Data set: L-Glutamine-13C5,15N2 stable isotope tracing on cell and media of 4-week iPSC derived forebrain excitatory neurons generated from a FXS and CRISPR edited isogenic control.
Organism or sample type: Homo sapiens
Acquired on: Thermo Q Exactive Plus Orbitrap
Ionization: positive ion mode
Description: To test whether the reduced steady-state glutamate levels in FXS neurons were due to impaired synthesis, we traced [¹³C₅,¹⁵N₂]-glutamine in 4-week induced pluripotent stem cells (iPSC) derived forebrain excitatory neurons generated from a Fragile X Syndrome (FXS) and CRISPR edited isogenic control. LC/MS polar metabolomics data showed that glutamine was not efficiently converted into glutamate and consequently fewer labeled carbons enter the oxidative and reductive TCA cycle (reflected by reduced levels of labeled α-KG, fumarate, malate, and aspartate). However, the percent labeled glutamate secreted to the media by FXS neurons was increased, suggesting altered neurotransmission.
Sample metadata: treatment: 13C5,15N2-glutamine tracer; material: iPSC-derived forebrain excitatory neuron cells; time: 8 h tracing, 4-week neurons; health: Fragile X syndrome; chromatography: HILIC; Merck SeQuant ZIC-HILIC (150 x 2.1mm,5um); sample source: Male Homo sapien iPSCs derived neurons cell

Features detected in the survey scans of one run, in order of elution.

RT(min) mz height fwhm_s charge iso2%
5.92 521.170 2.7e5 13 - -
5.92 710.274 2.7e5 16 1 -
5.92 117.103 2.5e5 122 - -
5.92 88.022 2.1e5 50 - -
5.92 109.102 1.4e5 16 - -
5.92 161.092 8.5e4 43 - -
5.92 202.108 7.9e4 39 - -
5.92 117.066 7.9e4 7 - -
5.92 732.255 7.7e4 12 - -
5.92 108.081 6.9e4 9 - -
5.95 327.206 5.4e5 21 - -
5.95 298.154 3.4e5 20 - -
5.95 208.118 1.5e5 19 - -
5.95 93.045 1.2e5 13 - -
5.95 721.297 1.2e5 11 - -
5.95 137.065 9.1e4 27 - -
5.95 111.044 7.7e4 24 - -
5.95 338.210 7.4e4 20 - -
5.95 147.085 7.0e4 39 - -
5.95 180.077 6.4e4 13 - -
5.97 482.196 2.3e5 22 - -
5.97 112.051 2.3e5 14 - -
5.97 299.043 1.8e5 22 - -
5.97 160.097 1.3e5 80 - -
5.97 543.151 1.2e5 13 - -
5.97 137.071 1.1e5 47 - -
5.97 249.061 8.8e4 13 - -
5.99 283.070 8.2e5 26 1 -
5.99 273.051 2.1e5 13 - -
5.99 163.075 1.6e5 32 - -
5.99 360.180 8.8e4 20 - -
5.99 83.050 7.5e4 50 - -
5.99 193.108 7.0e4 27 - -
5.99 708.511 6.8e4 23 - -
5.99 192.102 4.9e4 9 - -
6.02 184.072 5.5e5 13 - -
6.02 214.082 1.1e5 14 - -
6.02 494.158 9.0e4 17 - -
6.02 161.096 8.7e4 42 - -
6.02 328.296 6.6e4 12 - -
6.04 124.087 4.5e5 63 - -
6.04 472.176 3.8e5 20 1 -
6.04 169.097 3.5e5 95 - -
6.04 152.071 2.7e5 132 - -
6.04 126.066 2.1e5 139 - -
6.04 323.062 1.2e5 17 - -
6.04 130.123 7.8e4 42 - -
6.04 175.098 7.7e4 23 - -
6.04 146.154 7.6e4 34 - -
6.04 164.082 6.5e4 39 - -
6.04 156.991 5.7e4 17 - -
6.07 330.118 1.4e5 17 - -
6.07 163.133 8.9e4 30 - -
6.07 183.092 6.1e4 13 - -
6.07 134.060 5.7e4 17 - -
6.09 129.066 1.0e5 59 - -
6.09 163.108 7.1e4 22 - -
6.09 226.071 7.0e4 12 - -
6.09 215.139 5.7e4 27 - -
6.09 170.095 5.1e4 12 - -
6.09 181.108 4.7e4 12 - -
6.09 141.051 4.6e4 9 - -
6.11 179.118 1.0e5 66 - -
6.11 133.076 7.7e4 14 - -
6.11 236.149 6.8e4 17 - -
6.11 191.093 5.3e4 22 - -
6.11 215.158 5.1e4 9 - -
6.11 326.280 4.3e4 12 - -
6.14 129.102 8.5e5 34 - -
6.14 194.081 9.5e4 10 - -
6.14 173.092 6.5e4 33 - -
6.14 165.068 6.0e4 12 - -
6.14 255.101 5.7e4 27 - -
6.16 144.927 1.3e5 16 - -
6.16 227.086 9.1e4 10 - -
6.16 212.087 8.1e4 13 - -
6.16 128.090 7.3e4 20 - -
6.16 212.033 5.7e4 6 - -
6.16 122.007 5.7e4 7 - -
6.16 146.092 5.7e4 14 - -
6.16 237.164 5.2e4 10 - -
6.16 168.102 5.1e4 9 - -
6.19 128.954 5.2e5 14 - -
6.19 152.057 1.9e5 19 - -
6.19 252.048 6.4e4 19 - -
6.19 405.199 6.1e4 12 - -
6.19 183.160 5.6e4 26 - -
6.19 104.037 4.6e4 9 - -
6.21 127.050 4.8e5 4 - -
6.21 214.144 1.3e5 85 - -
6.21 178.108 7.3e4 40 - -
6.21 339.264 6.8e4 16 - -
6.21 117.066 6.6e4 9 - -
6.21 220.118 4.8e4 16 - -
6.21 228.171 4.3e4 12 - -
6.24 220.098 2.6e5 13 - -
6.24 186.112 1.5e5 40 - -
6.24 221.074 1.1e5 32 - -
6.24 238.108 9.3e4 14 - -
6.24 455.185 8.1e4 12 - -
